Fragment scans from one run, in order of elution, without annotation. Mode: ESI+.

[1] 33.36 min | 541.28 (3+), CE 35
strong (>30%): 736.68
medium (5-30%): 491.58 498.06 509.75 525.56 680.20 737.35
weak (<5%): 482.20 526.26 582.95

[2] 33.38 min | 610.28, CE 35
strong (>30%): 397.22 448.19
medium (5-30%): 195.10 236.16 365.23 366.25 368.15 398.22 436.22 449.18 577.22 578.25
weak (<5%): 174.16 196.07 224.14 336.22 369.14 380.17 434.15 437.20 591.26 592.27

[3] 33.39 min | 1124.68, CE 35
strong (>30%): 1065.56 1066.56
medium (5-30%): 995.55 1038.58 1067.62 1105.64 1106.61
weak (<5%): 863.45 864.49 949.63 994.51 1037.64 1096.63

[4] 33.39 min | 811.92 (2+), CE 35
strong (>30%): 680.56 736.96
medium (5-30%): 666.18 666.93 679.90 681.42 722.74 723.46 728.04 737.94 788.52 794.07 1066.44 1164.51 1165.50 1166.46 1221.65 1222.56 1223.54
weak (<5%): 995.37 1065.49 1067.51

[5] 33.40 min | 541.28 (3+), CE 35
strong (>30%): 736.67
medium (5-30%): 491.43 509.86 525.92 680.08 737.35
weak (<5%): 482.09 498.01 583.19 626.31 680.86

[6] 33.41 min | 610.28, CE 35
strong (>30%): 397.20 448.19
medium (5-30%): 195.17 236.16 365.16 368.11 398.29 436.09 449.29 577.27 578.39
weak (<5%): 174.21 192.19 224.24 336.36 366.19 369.20 404.24 434.08 592.25

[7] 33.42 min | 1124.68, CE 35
strong (>30%): 1065.55 1066.59
medium (5-30%): 994.55 995.58 1038.57 1067.61 1105.58 1106.58
weak (<5%): 863.38 864.56 898.46 949.51 1037.61 1095.56 1096.62

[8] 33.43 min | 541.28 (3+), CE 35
strong (>30%): 736.75
medium (5-30%): 491.47 509.74 680.17
weak (<5%): 482.09 497.66 498.37 525.85 582.93

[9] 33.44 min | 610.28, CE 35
strong (>30%): 397.26 448.14
medium (5-30%): 195.10 236.18 365.20 366.27 368.20 398.27 436.05 449.24 577.24 578.31
weak (<5%): 174.17 224.14 336.23 369.34 404.19 413.20 434.20 437.22 591.21 592.29

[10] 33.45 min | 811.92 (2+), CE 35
strong (>30%): 680.22 680.96 736.78 737.51
medium (5-30%): 666.27 666.90 722.79 723.44 788.29 788.97 793.65 1065.37 1066.45 1164.50 1165.47 1166.43 1221.62 1222.50 1223.52
weak (<5%): 728.54 995.44 1067.51

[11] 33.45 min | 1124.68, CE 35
strong (>30%): 1065.55 1066.58
medium (5-30%): 994.53 995.56 1038.60 1067.55 1105.56 1106.62
weak (<5%): 863.35 864.56 949.64 1037.61 1062.64 1095.50 1096.54

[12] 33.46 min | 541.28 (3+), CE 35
strong (>30%): 736.66
medium (5-30%): 491.41 509.58 680.20 737.45
weak (<5%): 453.88 456.15 497.91 525.70 582.93 626.25

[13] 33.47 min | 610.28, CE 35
strong (>30%): 397.16 448.15
medium (5-30%): 195.10 236.15 365.21 368.18 398.25 436.06 449.15 577.27 578.30
weak (<5%): 174.23 192.21 224.14 336.14 348.21 366.24 434.26 437.20 591.23 592.20

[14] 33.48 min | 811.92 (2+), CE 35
strong (>30%): 680.25 681.02 736.74 737.47
medium (5-30%): 666.27 667.02 722.79 723.48 727.78 728.59 788.32 789.07 793.63 995.42 1065.37 1066.41 1164.47 1165.52 1166.49 1221.53 1222.51 1223.49

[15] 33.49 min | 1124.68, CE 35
strong (>30%): 1065.68 1066.56
medium (5-30%): 995.56 1038.63 1067.62 1105.73 1106.63
weak (<5%): 863.35 864.43 899.59 949.52 994.47 1037.70 1096.59

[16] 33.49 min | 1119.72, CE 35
strong (>30%): 596.41 614.95 615.61 763.09 1046.30 1075.07 1083.46 1087.50
medium (5-30%): 989.45

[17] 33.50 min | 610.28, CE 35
strong (>30%): 397.23 448.18
medium (5-30%): 195.23 236.12 365.19 366.18 368.17 398.20 436.09 449.31 577.25 578.25
weak (<5%): 174.09 192.19 224.31 348.23 369.20 380.17 434.17 437.24 560.21 592.27

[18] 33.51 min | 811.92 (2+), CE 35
strong (>30%): 680.55 736.77 737.51
medium (5-30%): 666.21 667.04 679.87 681.53 723.03 728.03 788.50 793.67 995.36 1065.45 1066.40 1164.49 1165.49 1166.52 1222.50 1223.44
weak (<5%): 308.24 794.56 1221.45

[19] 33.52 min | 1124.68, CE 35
strong (>30%): 1065.54 1066.57
medium (5-30%): 994.52 995.54 1037.65 1038.62 1105.51 1106.57
weak (<5%): 863.51 864.46 898.56 899.62 948.55 949.56 1061.65 1062.61 1067.55 1095.51 1096.62

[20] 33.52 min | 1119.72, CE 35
strong (>30%): 948.43 1006.49 1091.33

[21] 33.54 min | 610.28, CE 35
strong (>30%): 397.17 448.22
medium (5-30%): 195.08 236.25 365.19 366.17 368.15 398.26 436.18 449.27 577.24 578.30
weak (<5%): 174.15 336.22 337.36 348.25 353.19 369.24 434.13 437.28 560.28 592.20

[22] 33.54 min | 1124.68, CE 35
strong (>30%): 1065.59 1066.56
medium (5-30%): 995.60 1038.55 1105.67 1106.59
weak (<5%): 863.50 864.38 949.56 994.56 1037.56 1062.64 1067.54 1096.56

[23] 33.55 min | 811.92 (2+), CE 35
strong (>30%): 680.56 736.77 737.51
medium (5-30%): 666.24 667.03 679.90 681.45 722.97 728.63 788.39 789.01 794.11 995.39 1065.43 1066.38 1164.47 1165.49 1166.49 1221.66 1222.53 1223.51
weak (<5%): 727.81

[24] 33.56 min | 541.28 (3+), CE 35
strong (>30%): 736.93
medium (5-30%): 491.68 498.21 509.83 525.83 680.19
weak (<5%): 482.25 510.51 728.52

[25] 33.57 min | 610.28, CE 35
strong (>30%): 397.21 448.22
medium (5-30%): 195.10 236.16 365.23 366.27 368.16 398.27 436.15 449.19 577.23 578.24
weak (<5%): 174.17 224.24 336.25 369.23 413.27 434.23 435.52 591.28 592.28

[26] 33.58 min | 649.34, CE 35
strong (>30%): 193.06 561.88 632.33
medium (5-30%): 224.94 234.16 351.59 411.29 436.91 575.31 601.94 611.09 613.73 631.33

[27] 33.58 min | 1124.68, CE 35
strong (>30%): 1065.56 1066.55
medium (5-30%): 995.55 1038.60 1067.61 1105.57 1106.56
weak (<5%): 863.50 864.46 949.62 994.50 1037.66 1096.62

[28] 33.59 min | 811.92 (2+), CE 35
strong (>30%): 680.29 681.01 736.74 737.45
medium (5-30%): 666.24 667.01 722.80 723.58 727.76 728.51 788.72 793.19 794.04 1065.40 1066.45 1164.54 1165.53 1166.52 1221.48 1222.47 1223.52
weak (<5%): 995.37

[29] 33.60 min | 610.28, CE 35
strong (>30%): 397.22 448.17
medium (5-30%): 195.16 236.17 365.24 368.18 398.21 436.17 449.18 577.23 578.28
weak (<5%): 174.12 192.27 224.21 336.11 348.25 366.29 404.24 434.13 437.27 592.23

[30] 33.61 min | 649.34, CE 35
strong (>30%): 325.38 345.24 420.22 491.43 530.10 620.19 631.09
medium (5-30%): 215.19 261.05 265.34 309.15 395.12 401.45 422.66 451.00 483.62 632.08

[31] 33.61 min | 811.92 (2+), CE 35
strong (>30%): 680.26 736.77 737.49
medium (5-30%): 665.80 666.58 681.02 722.95 728.43 788.32 789.03 793.69 1065.39 1066.38 1164.49 1165.48 1166.44 1221.49 1222.50 1223.49
weak (<5%): 671.52 995.40 1067.43

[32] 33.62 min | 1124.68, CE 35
strong (>30%): 1065.57 1066.60
medium (5-30%): 994.55 995.52 1037.65 1038.59 1105.58 1106.58
weak (<5%): 863.46 864.53 949.68 1067.59 1095.52 1096.60

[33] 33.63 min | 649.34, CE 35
strong (>30%): 194.95 251.41 289.24 317.19 355.00 394.38 411.04 448.15 469.40 476.16 488.43 519.28 531.71 622.39 631.15 633.07
medium (5-30%): 345.01 631.82

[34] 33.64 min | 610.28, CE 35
strong (>30%): 397.21 448.19
medium (5-30%): 195.21 236.25 365.24 366.34 368.15 398.24 436.19 449.29 577.24 578.36
weak (<5%): 174.17 336.19 348.22 369.14 380.13 413.27 434.19 437.23 591.20 592.22

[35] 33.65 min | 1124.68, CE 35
strong (>30%): 1065.53 1066.56
medium (5-30%): 995.52 1038.64 1105.55 1106.55
weak (<5%): 863.51 864.45 949.58 994.55 1037.74 1062.66 1067.74 1096.58

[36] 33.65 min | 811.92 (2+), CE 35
strong (>30%): 680.21 736.77 737.50
medium (5-30%): 665.87 666.54 681.01 722.97 727.80 788.23 788.98 793.53 1065.41 1066.43 1164.56 1165.47 1166.47 1221.53 1222.53 1223.53
weak (<5%): 308.20 728.56 995.47

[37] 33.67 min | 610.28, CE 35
strong (>30%): 397.19 448.18
medium (5-30%): 195.08 236.12 365.20 368.26 398.27 436.22 449.23 577.20 578.23
weak (<5%): 174.20 192.10 224.16 336.15 348.28 366.26 369.25 434.27 435.62 437.16 592.27

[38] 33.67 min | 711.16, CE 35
strong (>30%): 359.10
medium (5-30%): 344.09 353.03
weak (<5%): 260.10

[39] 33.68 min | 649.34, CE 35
strong (>30%): 209.38 263.32 345.09 484.49 529.99 553.34 559.14 589.40 599.70 626.83
medium (5-30%): 533.40 597.33

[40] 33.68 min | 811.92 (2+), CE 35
strong (>30%): 680.19 680.93 736.72 737.45
medium (5-30%): 666.23 667.00 722.86 723.60 728.45 788.55 793.95 995.38 1065.40 1066.41 1164.47 1165.47 1166.43 1221.49 1222.52 1223.51
weak (<5%): 727.73 1067.43

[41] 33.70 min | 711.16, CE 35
strong (>30%): 359.06
medium (5-30%): 344.09 353.07
weak (<5%): 260.04

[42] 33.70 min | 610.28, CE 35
strong (>30%): 397.21 448.20
medium (5-30%): 195.07 236.24 365.15 368.19 398.28 436.12 449.20 577.21 578.28
weak (<5%): 174.18 192.06 224.16 336.20 348.29 366.25 404.25 434.26 437.13 592.24

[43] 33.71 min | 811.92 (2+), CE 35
strong (>30%): 680.27 736.94
medium (5-30%): 666.27 667.05 681.03 722.81 723.61 728.06 737.91 788.55 794.07 1066.47 1164.46 1165.48 1166.46 1222.54
weak (<5%): 308.22 793.33 995.44 1065.54 1221.57 1223.50

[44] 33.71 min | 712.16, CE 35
strong (>30%): 359.05 360.09
medium (5-30%): 344.07 353.07
weak (<5%): 260.08 345.11 354.12

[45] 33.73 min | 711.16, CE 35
strong (>30%): 359.10
medium (5-30%): 344.14 353.04
weak (<5%): 260.05

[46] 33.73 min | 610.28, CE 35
strong (>30%): 397.21 448.17
medium (5-30%): 195.12 236.14 365.21 368.14 398.18 436.09 449.24 577.22 578.21
weak (<5%): 174.14 196.14 224.18 348.21 366.28 380.21 434.21 437.23 591.25 592.25

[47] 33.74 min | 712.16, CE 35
strong (>30%): 359.12
medium (5-30%): 260.06 343.96 353.02 360.15
weak (<5%): 345.13

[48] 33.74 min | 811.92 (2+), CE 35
strong (>30%): 680.17 737.11
medium (5-30%): 666.27 667.10 680.97 722.82 723.53 728.11 736.44 788.48 793.63 1066.41 1164.51 1165.46 1166.46 1222.50 1223.46
weak (<5%): 308.29 995.37 1065.41 1067.40 1221.45

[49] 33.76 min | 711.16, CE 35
strong (>30%): 359.10
medium (5-30%): 344.11 353.12
weak (<5%): 260.05

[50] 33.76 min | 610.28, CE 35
strong (>30%): 397.24 448.21
medium (5-30%): 195.09 236.25 365.25 368.15 398.30 436.12 449.19 577.24 578.27
weak (<5%): 174.13 192.18 224.17 336.12 348.11 366.24 369.16 413.17 434.20 591.27 592.23

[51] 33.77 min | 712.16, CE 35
strong (>30%): 359.12
medium (5-30%): 344.05 353.06 360.13
weak (<5%): 260.06 345.06

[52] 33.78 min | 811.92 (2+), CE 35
strong (>30%): 680.20 680.97 736.72 737.44
medium (5-30%): 665.72 666.57 723.03 728.51 788.25 788.94 793.58 995.37 1065.46 1066.40 1067.45 1164.63 1165.56 1166.50 1221.49 1222.46 1223.47
weak (<5%): 794.48

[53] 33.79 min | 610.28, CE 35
strong (>30%): 397.22 448.15
medium (5-30%): 195.14 236.23 365.18 366.31 368.21 398.21 436.07 449.20 577.19 578.24
weak (<5%): 174.13 196.11 224.15 336.26 369.17 434.18 437.11 591.36 592.30

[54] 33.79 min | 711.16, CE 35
strong (>30%): 359.09
medium (5-30%): 344.08 353.08
weak (<5%): 260.05

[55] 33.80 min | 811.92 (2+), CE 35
strong (>30%): 680.22 680.94 736.68 737.45
medium (5-30%): 666.29 667.04 722.78 723.57 728.08 788.58 789.41 794.10 995.40 1065.44 1066.42 1067.37 1164.69 1165.56 1166.51 1221.65 1222.55 1223.52

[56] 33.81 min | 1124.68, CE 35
strong (>30%): 1065.73 1066.62
medium (5-30%): 995.53 1038.58 1067.55 1105.58 1106.62
weak (<5%): 863.41 864.47 949.53 994.49 1037.61 1096.62

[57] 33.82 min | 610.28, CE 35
strong (>30%): 397.23 448.19
medium (5-30%): 195.15 236.16 365.20 368.22 398.29 436.04 449.18 577.23 578.28
weak (<5%): 174.26 224.22 348.17 366.23 369.35 404.19 413.26 434.26 437.12 591.26 592.27

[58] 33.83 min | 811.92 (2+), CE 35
strong (>30%): 680.19 680.87 736.72 737.49
medium (5-30%): 666.28 666.98 681.50 722.80 723.51 727.81 728.49 788.57 793.64 1065.58 1066.44 1067.41 1164.48 1165.52 1166.52 1221.47 1222.47 1223.48

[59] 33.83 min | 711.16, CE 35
strong (>30%): 359.06
medium (5-30%): 344.20 353.12
weak (<5%): 260.06

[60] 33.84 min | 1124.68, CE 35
strong (>30%): 1065.57 1066.55
medium (5-30%): 994.53 995.51 1038.60 1067.56 1105.61 1106.62
weak (<5%): 863.51 864.43 1037.62 1062.75 1095.68 1096.69 1107.74

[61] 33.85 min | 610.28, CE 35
strong (>30%): 397.23 448.14
medium (5-30%): 195.13 236.25 365.23 366.22 368.20 398.25 436.06 449.24 577.22 578.19
weak (<5%): 174.16 192.23 224.30 336.09 369.30 434.20 437.11 591.26 592.22

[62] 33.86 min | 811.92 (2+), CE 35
strong (>30%): 680.24 736.79 737.50
medium (5-30%): 666.23 666.97 681.01 722.80 723.50 728.09 788.30 788.95 793.68 995.42 1065.36 1066.39 1164.48 1165.49 1166.51 1221.58 1222.46 1223.47
weak (<5%): 794.56

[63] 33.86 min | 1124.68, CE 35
strong (>30%): 1065.57 1066.58
medium (5-30%): 994.58 995.56 1038.55 1105.52 1106.58
weak (<5%): 863.36 864.41 898.51 949.57 1037.52 1067.66 1095.62 1096.55

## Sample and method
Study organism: Spinacia oleracea
Mass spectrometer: LTQ-FT (Thermo Fisher Scientific)
This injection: organism: Spinacia oleracea; treatment: UV cut film; cultivar: Kanaji; tissue: leaf
Repository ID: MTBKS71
